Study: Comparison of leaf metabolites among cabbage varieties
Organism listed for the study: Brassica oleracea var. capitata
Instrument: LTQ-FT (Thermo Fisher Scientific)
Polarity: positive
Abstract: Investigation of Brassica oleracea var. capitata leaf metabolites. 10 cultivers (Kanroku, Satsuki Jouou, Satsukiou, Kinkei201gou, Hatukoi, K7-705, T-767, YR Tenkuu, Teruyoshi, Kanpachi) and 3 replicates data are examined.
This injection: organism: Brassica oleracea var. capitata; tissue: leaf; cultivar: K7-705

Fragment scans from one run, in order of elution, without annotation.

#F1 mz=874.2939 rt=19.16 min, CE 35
851.869 38% / 839.503 26% / 827.065 26% / 812.771 17% / 806.271 47% / 800.597 100% / 778.614 18% / 752.799 21% / 745.243 14% / 744.067 56% / 731.713 42% / 668.312 55% / 621.251 19% / 613.292 17% / 569.215 40% / 555.154 17% / 549.462 16% / 538.270 27% / 530.476 28% / 411.089 18% / 308.123 30% / 293.366 34%

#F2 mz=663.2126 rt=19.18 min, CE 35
500.897 77% / 482.865 5% / 339.049 100% / 321.054 30% / 261.174 2% / 195.071 2%

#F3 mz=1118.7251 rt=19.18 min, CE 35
1089.841 79% / 1015.144 100%

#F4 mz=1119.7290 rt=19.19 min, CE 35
1102.120 33% / 1044.870 23% / 1014.306 100% / 961.491 77%

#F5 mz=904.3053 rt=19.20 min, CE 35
885.124 10% / 884.519 82% / 882.104 27% / 881.416 66% / 876.705 23% / 872.668 47% / 846.822 11% / 809.285 15% / 802.357 22% / 795.547 100% / 772.459 25% / 730.700 50% / 704.213 23% / 681.136 9% / 368.291 12%

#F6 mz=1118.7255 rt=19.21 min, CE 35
1102.537 100% / 1089.293 84% / 1083.162 65% / 765.204 37% / 746.410 27%

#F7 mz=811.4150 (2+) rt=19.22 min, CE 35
1222.663 4% / 1221.561 6% / 1166.534 3% / 1165.556 12% / 1164.488 14% / 1066.356 4% / 1065.406 5% / 994.443 4% / 802.034 5% / 794.067 7% / 793.218 8% / 788.548 16% / 787.803 5% / 737.474 22% / 736.634 100% / 728.677 3% / 727.742 3% / 723.132 9% / 722.461 7% / 680.483 40% / 679.832 19% / 666.090 11%

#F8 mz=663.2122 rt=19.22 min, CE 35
500.981 68% / 338.993 100% / 321.035 23% / 260.976 3%

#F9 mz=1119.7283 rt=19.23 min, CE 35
1101.621 38% / 1092.430 100% / 1070.732 55% / 1057.389 44% / 1028.623 55% / 965.611 67% / 938.895 74% / 685.873 23%

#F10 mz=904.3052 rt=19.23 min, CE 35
868.339 22% / 857.439 100% / 721.666 18% / 719.497 19% / 680.334 42% / 649.404 30% / 586.860 30% / 558.195 16% / 517.889 16% / 507.276 46%

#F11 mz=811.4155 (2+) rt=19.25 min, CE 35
1222.659 8% / 1221.517 7% / 1165.572 18% / 1164.512 17% / 1066.512 7% / 1065.489 9% / 994.423 5% / 802.035 8% / 794.168 6% / 793.314 9% / 788.966 6% / 788.184 19% / 737.920 6% / 737.001 100% / 736.357 60% / 727.931 7% / 723.159 13% / 722.471 7% / 680.982 16% / 680.107 60% / 666.429 11% / 665.795 6%

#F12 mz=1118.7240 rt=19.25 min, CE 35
930.223 100% / 893.810 64% / 602.112 49%

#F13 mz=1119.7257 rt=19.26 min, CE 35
1075.707 42% / 1067.854 48% / 998.246 100% / 973.292 38% / 910.465 14% / 496.998 68%

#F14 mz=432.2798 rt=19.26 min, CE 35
415.163 100%

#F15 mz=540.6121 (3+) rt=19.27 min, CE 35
1065.436 12% / 779.563 10% / 736.343 52% / 729.118 27% / 719.606 8% / 636.205 26% / 524.394 14% / 522.224 100% / 512.228 8% / 510.788 13% / 497.163 25% / 483.280 10% / 447.247 8% / 439.151 19% / 404.566 10% / 387.729 6% / 384.181 6% / 364.013 5% / 361.198 7% / 359.407 13% / 333.063 25% / 209.141 5%

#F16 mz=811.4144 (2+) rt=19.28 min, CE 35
1222.578 8% / 1221.630 4% / 1166.568 6% / 1165.539 15% / 1164.527 12% / 1066.498 7% / 1065.490 7% / 801.766 4% / 794.029 7% / 793.190 5% / 788.534 24% / 787.745 5% / 738.005 5% / 736.991 100% / 736.306 30% / 727.679 3% / 723.519 6% / 722.772 13% / 680.945 15% / 680.181 52% / 666.473 13% / 665.739 3%

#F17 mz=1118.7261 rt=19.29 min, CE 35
800.281 52% / 775.414 27% / 683.340 100% / 682.514 81% / 608.358 20%

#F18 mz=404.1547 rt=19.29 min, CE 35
389.246 23% / 387.243 57% / 385.992 15% / 375.452 22% / 368.110 25% / 359.300 16% / 358.393 11% / 352.236 100% / 299.170 32% / 260.120 51% / 258.982 37% / 233.286 71% / 231.210 22% / 201.259 16% / 179.882 26%

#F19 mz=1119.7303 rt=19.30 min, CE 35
1077.943 100% / 1055.952 62% / 1019.623 25% / 877.752 62% / 816.605 62%

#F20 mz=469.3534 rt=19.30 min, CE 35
454.268 13% / 453.123 74% / 451.022 100% / 422.889 14% / 379.301 51% / 375.463 14% / 351.231 19% / 349.113 8% / 340.238 28% / 333.975 17% / 308.265 19% / 300.201 21% / 259.033 20% / 252.003 22%

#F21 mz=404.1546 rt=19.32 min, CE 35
386.223 62% / 372.217 35% / 370.321 20% / 360.886 9% / 360.065 19% / 275.123 6% / 241.848 21% / 240.289 13% / 237.099 19% / 225.060 100% / 206.789 20% / 148.182 58%

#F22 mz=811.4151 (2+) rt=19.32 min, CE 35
1222.564 5% / 1221.591 6% / 1166.513 3% / 1165.535 11% / 1164.524 15% / 1066.548 5% / 1065.463 6% / 994.442 3% / 801.757 6% / 793.611 9% / 788.919 6% / 788.050 18% / 737.455 19% / 736.585 100% / 728.627 3% / 727.709 5% / 722.644 13% / 681.400 3% / 680.461 26% / 679.817 25% / 666.124 10% / 308.170 2%

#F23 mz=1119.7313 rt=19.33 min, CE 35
1055.425 40% / 1023.610 29% / 972.453 66% / 812.132 100% / 749.141 34% / 702.073 68% / 668.507 31% / 396.111 81%

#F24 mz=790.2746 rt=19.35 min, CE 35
773.384 14% / 739.217 94% / 736.396 39% / 711.322 58% / 700.222 85% / 692.647 24% / 661.389 77% / 645.319 14% / 628.102 37% / 618.519 70% / 597.428 9% / 589.531 100% / 477.709 29% / 463.790 22% / 455.911 30% / 443.262 16%

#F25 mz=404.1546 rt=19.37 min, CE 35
396.460 100% / 376.089 71% / 372.331 76% / 363.246 58% / 347.215 33% / 342.251 30% / 281.125 17% / 272.861 94% / 241.848 14% / 225.058 99% / 222.824 83% / 207.204 59% / 196.166 51% / 147.029 25%

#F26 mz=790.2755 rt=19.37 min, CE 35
773.472 17% / 772.435 61% / 768.039 63% / 748.259 29% / 743.898 13% / 729.497 6% / 669.084 27% / 646.480 23% / 628.440 21% / 610.195 20% / 608.480 36% / 576.831 34% / 570.219 100% / 513.196 8% / 467.332 10%

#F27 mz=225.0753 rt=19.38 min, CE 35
207.073 100%

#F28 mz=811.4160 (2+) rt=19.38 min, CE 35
1222.641 6% / 1221.592 8% / 1166.640 5% / 1165.582 16% / 1164.572 20% / 1066.361 7% / 1065.501 9% / 995.453 4% / 994.471 5% / 801.805 7% / 793.656 10% / 788.536 18% / 787.808 12% / 737.946 5% / 737.003 100% / 736.291 68% / 728.040 7% / 723.575 5% / 722.618 18% / 680.988 15% / 680.114 71% / 666.054 21%

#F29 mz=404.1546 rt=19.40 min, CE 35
386.054 100% / 373.352 77% / 358.347 18% / 332.265 44% / 330.277 48% / 322.818 32% / 300.060 30% / 250.125 39% / 175.063 17% / 167.069 28%

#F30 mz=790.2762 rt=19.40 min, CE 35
773.359 74% / 772.013 35% / 746.284 58% / 745.242 37% / 737.940 61% / 733.981 100% / 728.572 14% / 717.817 13% / 666.295 35% / 627.889 37% / 626.237 7% / 618.794 18% / 536.353 46% / 339.318 23%

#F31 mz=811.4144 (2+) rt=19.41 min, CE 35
1223.451 3% / 1222.448 9% / 1221.480 3% / 1166.554 5% / 1165.587 16% / 1164.561 10% / 1066.471 7% / 1065.429 7% / 995.556 5% / 801.951 5% / 794.661 6% / 793.870 9% / 793.038 4% / 788.500 27% / 737.449 26% / 736.707 100% / 728.063 5% / 723.466 6% / 722.806 12% / 681.030 18% / 680.182 55% / 666.330 16%

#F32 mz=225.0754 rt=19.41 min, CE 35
207.086 100%

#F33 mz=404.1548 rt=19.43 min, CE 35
394.722 11% / 388.095 64% / 387.139 12% / 386.209 23% / 361.704 100% / 345.302 23% / 320.054 43% / 302.016 18% / 195.238 62%

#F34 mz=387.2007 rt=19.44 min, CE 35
368.922 31% / 367.985 15% / 341.333 2% / 340.239 2% / 338.825 2% / 225.013 35% / 207.107 100% / 161.192 4% / 135.013 2%

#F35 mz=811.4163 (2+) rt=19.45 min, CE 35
1222.599 6% / 1166.553 5% / 1165.539 16% / 1164.543 12% / 1066.447 7% / 1065.427 5% / 995.391 4% / 801.705 4% / 793.978 9% / 793.150 4% / 789.085 8% / 788.308 24% / 737.464 41% / 736.680 100% / 727.992 6% / 723.192 18% / 722.424 4% / 680.998 16% / 680.191 54% / 667.040 6% / 666.380 8% / 665.774 5%

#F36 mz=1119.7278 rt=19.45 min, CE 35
1101.016 11% / 1091.625 77% / 1039.250 58% / 948.710 100% / 878.311 59% / 609.823 23% / 592.142 29%

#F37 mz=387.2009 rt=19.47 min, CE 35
369.028 28% / 368.292 14% / 366.954 2% / 224.939 30% / 224.280 4% / 207.160 100% / 189.186 12% / 165.089 3% / 162.830 2% / 149.189 13% / 119.061 3%

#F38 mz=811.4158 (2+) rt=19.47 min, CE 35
1222.544 8% / 1221.554 7% / 1166.590 5% / 1165.510 17% / 1164.576 16% / 1066.510 7% / 1065.453 8% / 994.464 5% / 801.782 6% / 794.011 5% / 793.238 7% / 788.540 20% / 787.884 10% / 738.001 5% / 736.982 100% / 736.286 46% / 727.770 8% / 722.667 17% / 680.995 14% / 680.135 66% / 666.505 15% / 665.802 7%

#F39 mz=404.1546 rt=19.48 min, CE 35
396.403 16% / 395.254 47% / 387.309 13% / 385.969 67% / 375.865 15% / 371.913 49% / 360.060 8% / 348.194 25% / 324.167 17% / 318.005 18% / 241.867 9% / 225.074 100% / 215.936 21% / 207.015 92% / 195.234 16% / 164.197 10%

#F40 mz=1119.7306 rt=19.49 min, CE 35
1099.659 9% / 1029.529 55% / 1005.384 22% / 996.321 9% / 938.343 11% / 918.770 100% / 906.259 13% / 897.383 33% / 892.907 29% / 779.399 24% / 733.042 19% / 652.534 19%

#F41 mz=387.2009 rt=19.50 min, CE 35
368.845 31% / 367.742 9% / 224.770 38% / 207.172 100% / 189.159 9% / 165.079 2% / 163.059 4% / 161.171 4% / 149.191 8%

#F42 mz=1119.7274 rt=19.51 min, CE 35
1027.976 100% / 1014.352 64% / 759.437 59% / 665.808 23%

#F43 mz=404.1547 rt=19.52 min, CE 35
390.029 9% / 387.276 21% / 373.281 4% / 340.160 11% / 328.935 5% / 327.959 9% / 312.177 5% / 284.190 4% / 265.073 12% / 225.084 100% / 210.186 14% / 206.925 33% / 194.996 6%

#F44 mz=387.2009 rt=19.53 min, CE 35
371.681 5% / 369.150 34% / 368.363 21% / 363.993 3% / 354.041 5% / 352.813 2% / 350.942 3% / 341.911 4% / 340.803 3% / 338.940 5% / 271.197 4% / 258.134 3% / 225.224 21% / 207.180 100% / 189.103 19% / 162.802 5% / 161.053 3% / 147.113 4% / 123.063 3%

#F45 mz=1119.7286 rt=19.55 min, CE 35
1014.294 58% / 901.176 100% / 702.712 23% / 421.028 41% / 355.194 46%

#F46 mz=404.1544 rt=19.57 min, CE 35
388.352 26% / 387.374 5% / 386.212 4% / 376.170 9% / 363.049 11% / 360.305 8% / 358.401 4% / 357.064 3% / 343.747 6% / 324.148 13% / 292.863 18% / 289.151 16% / 248.124 4% / 247.150 2% / 241.765 20% / 225.037 100% / 207.218 36% / 198.199 7% / 189.129 3% / 125.943 4%

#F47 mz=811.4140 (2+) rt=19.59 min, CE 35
1222.449 7% / 1221.526 10% / 1166.515 6% / 1165.497 16% / 1164.464 25% / 1066.437 6% / 1065.504 11% / 994.412 6% / 801.733 10% / 793.646 11% / 792.981 8% / 788.974 6% / 788.110 29% / 736.993 100% / 736.350 87% / 728.073 9% / 722.607 18% / 680.996 13% / 680.075 79% / 666.633 13% / 665.813 12% / 308.216 4%

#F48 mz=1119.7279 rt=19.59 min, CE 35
1087.215 100% / 1061.448 65% / 1020.698 76% / 953.681 48% / 841.527 77% / 784.537 32% / 331.359 22%

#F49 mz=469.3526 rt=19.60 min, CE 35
461.065 26% / 457.302 26% / 452.038 11% / 451.172 100% / 449.125 12% / 424.288 56% / 418.933 13% / 413.069 8% / 411.390 19% / 409.706 28% / 395.172 22% / 394.268 14% / 375.010 5% / 371.440 40% / 352.745 7% / 341.094 5% / 340.075 31% / 324.720 26% / 321.979 5% / 307.885 6% / 259.226 13% / 240.091 9%

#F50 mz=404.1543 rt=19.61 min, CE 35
388.920 14% / 388.112 40% / 385.901 87% / 376.962 46% / 372.077 12% / 363.112 34% / 357.385 38% / 336.654 38% / 307.942 14% / 286.205 30% / 246.287 40% / 230.901 22% / 225.144 100% / 213.165 14% / 206.831 98% / 204.193 6% / 182.185 62% / 162.939 17%

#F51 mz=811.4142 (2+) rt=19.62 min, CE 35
1222.613 6% / 1221.710 6% / 1166.579 5% / 1165.506 16% / 1164.482 11% / 1066.485 6% / 1065.494 6% / 802.016 5% / 794.167 5% / 793.289 6% / 789.027 6% / 788.204 17% / 737.469 25% / 736.704 100% / 728.312 4% / 723.505 4% / 722.790 14% / 681.034 14% / 680.145 49% / 666.593 11% / 665.857 5% / 308.238 4%

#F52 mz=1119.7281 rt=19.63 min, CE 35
1073.722 6% / 991.657 24% / 933.295 100%

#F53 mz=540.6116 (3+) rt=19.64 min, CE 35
736.328 100% / 672.291 17% / 523.242 70% / 522.389 35% / 516.794 5% / 497.502 41% / 420.087 27% / 311.969 18% / 217.192 5% / 209.368 17% / 195.114 18% / 179.111 17%

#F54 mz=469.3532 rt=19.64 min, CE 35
461.014 30% / 454.978 22% / 450.701 100% / 441.173 24% / 440.253 29% / 431.871 27% / 425.386 37% / 424.388 39% / 415.263 91% / 407.344 90% / 389.049 37% / 382.841 30% / 351.317 20% / 345.127 18% / 342.988 17% / 339.915 17% / 338.354 51% / 334.969 57% / 332.127 42% / 317.800 37% / 282.877 36% / 210.989 18%

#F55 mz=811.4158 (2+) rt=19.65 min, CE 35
1222.571 2% / 1221.628 6% / 1166.534 4% / 1165.574 11% / 1164.520 15% / 1066.503 5% / 1065.538 7% / 994.563 5% / 801.746 6% / 793.642 7% / 788.993 4% / 788.128 18% / 737.470 21% / 736.610 100% / 727.907 6% / 723.557 3% / 722.661 14% / 680.965 10% / 680.099 46% / 666.569 8% / 665.897 6% / 308.238 3%

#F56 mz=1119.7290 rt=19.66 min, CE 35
1098.584 34% / 1091.812 16% / 1087.542 100% / 1078.557 20% / 827.942 15% / 778.289 34% / 719.208 9% / 672.316 20% / 655.605 55%

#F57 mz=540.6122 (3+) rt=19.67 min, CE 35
790.569 40% / 739.196 35% / 736.863 23% / 736.188 100% / 659.537 8% / 621.325 31% / 610.833 25% / 566.437 47% / 531.826 18% / 528.825 16% / 523.271 11% / 522.524 20% / 510.525 11% / 505.217 7% / 476.406 15% / 431.432 7% / 409.313 7% / 378.532 30% / 309.974 11% / 308.252 9% / 284.941 25% / 231.472 17%

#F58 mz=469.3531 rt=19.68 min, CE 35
460.537 69% / 451.914 76% / 450.831 100% / 447.115 96% / 445.882 21% / 438.776 23% / 433.414 46% / 428.090 31% / 415.346 71% / 408.928 23% / 397.220 49% / 380.465 26% / 377.128 36% / 368.390 18% / 353.185 53% / 343.415 18% / 338.114 29% / 328.743 43% / 326.259 23% / 322.277 16% / 231.243 18% / 210.903 16%

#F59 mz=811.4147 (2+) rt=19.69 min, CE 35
1222.555 5% / 1221.613 4% / 1166.505 3% / 1165.502 13% / 1164.527 16% / 1066.442 5% / 1065.506 7% / 995.589 4% / 994.474 4% / 801.725 6% / 793.676 7% / 789.009 5% / 788.239 14% / 737.463 19% / 736.648 100% / 727.710 3% / 723.572 3% / 722.748 13% / 680.985 10% / 680.100 50% / 666.618 8% / 665.840 4%

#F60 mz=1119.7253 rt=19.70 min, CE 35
1091.635 100% / 1088.531 14% / 1082.771 52% / 976.164 18% / 946.091 42% / 865.083 12% / 833.587 36% / 732.239 54% / 610.018 40%

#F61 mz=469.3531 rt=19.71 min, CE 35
455.064 66% / 452.120 55% / 451.278 87% / 449.442 27% / 445.979 55% / 432.730 74% / 425.396 61% / 424.080 30% / 416.307 100% / 413.216 46% / 410.084 23% / 406.263 34% / 391.395 42% / 381.842 38% / 377.122 43% / 339.112 19% / 283.149 16% / 269.145 45% / 243.896 43% / 230.175 38% / 213.261 53% / 179.222 33%

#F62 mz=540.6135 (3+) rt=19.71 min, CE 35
1221.575 3% / 861.732 8% / 825.652 3% / 736.651 100% / 680.492 3% / 679.853 3% / 582.963 5% / 555.429 4% / 525.931 5% / 522.168 3% / 516.148 4% / 509.578 10% / 505.139 3% / 491.488 5% / 482.668 5% / 474.856 4% / 465.951 3% / 456.538 8% / 426.804 2% / 410.302 2% / 404.605 2% / 393.282 5%

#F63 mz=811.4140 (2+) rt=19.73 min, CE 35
1222.536 6% / 1221.563 5% / 1166.682 5% / 1165.589 11% / 1164.527 16% / 1065.521 6% / 995.452 4% / 994.406 4% / 801.817 6% / 794.120 5% / 793.254 9% / 788.989 5% / 788.157 21% / 737.476 24% / 736.634 100% / 727.945 5% / 723.459 4% / 722.635 15% / 681.188 9% / 680.152 60% / 666.668 9% / 665.876 6%
